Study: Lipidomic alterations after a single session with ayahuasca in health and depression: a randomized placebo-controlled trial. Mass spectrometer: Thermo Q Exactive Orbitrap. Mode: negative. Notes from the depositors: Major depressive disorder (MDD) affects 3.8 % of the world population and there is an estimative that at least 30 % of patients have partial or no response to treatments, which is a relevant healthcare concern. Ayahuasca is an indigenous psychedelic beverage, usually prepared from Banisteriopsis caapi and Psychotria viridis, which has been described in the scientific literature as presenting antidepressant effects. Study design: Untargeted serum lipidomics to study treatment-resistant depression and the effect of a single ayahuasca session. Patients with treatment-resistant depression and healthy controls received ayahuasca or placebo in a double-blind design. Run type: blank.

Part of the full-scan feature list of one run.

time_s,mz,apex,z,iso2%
46,712.9740,4.1e5,-,-
46,187.0976,3.5e5,-,-
46,342.8768,3.2e5,-,-
46,238.8917,3.1e5,-,-
46,140.9863,3.1e5,-,-
46,192.9468,2.8e5,-,-
46,633.9318,2.7e5,-,-
46,274.8969,2.4e5,-,-
46,684.9430,2.2e5,-,-
46,659.3763,1.9e5,-,-
46,173.0455,1.9e5,-,-
46,374.9101,1.7e5,-,-
46,199.0528,1.7e5,-,-
46,225.9804,1.6e5,-,-
46,210.9032,1.2e5,-,-
46,137.0246,1.0e5,-,-
46,117.0193,4.0e5,-,-
46,726.9902,2.4e5,-,-
46,314.8890,2.2e5,-,-
46,126.9050,2.2e5,-,-
46,173.0818,2.1e5,-,-
46,374.1900,1.8e5,-,-
46,268.9327,1.4e5,-,-
46,227.0926,1.2e5,-,-
47,364.9511,4.3e5,-,-
47,474.8538,3.1e5,-,-
47,209.0044,2.9e5,-,-
47,196.9656,1.5e5,-,-
47,251.1485,1.3e5,-,-
48,181.0506,2.4e5,-,-
48,241.0569,1.0e5,-,-
48,117.0558,9.0e4,-,-
49,315.1452,3.0e5,-,-
49,171.0663,1.9e5,-,-
49,131.0713,1.7e5,-,-
49,240.0594,1.2e5,-,-
49,141.0920,9.6e4,-,-
49,121.9441,4.3e5,-,-
49,144.0275,1.6e5,-,-
49,440.9492,1.5e5,-,-
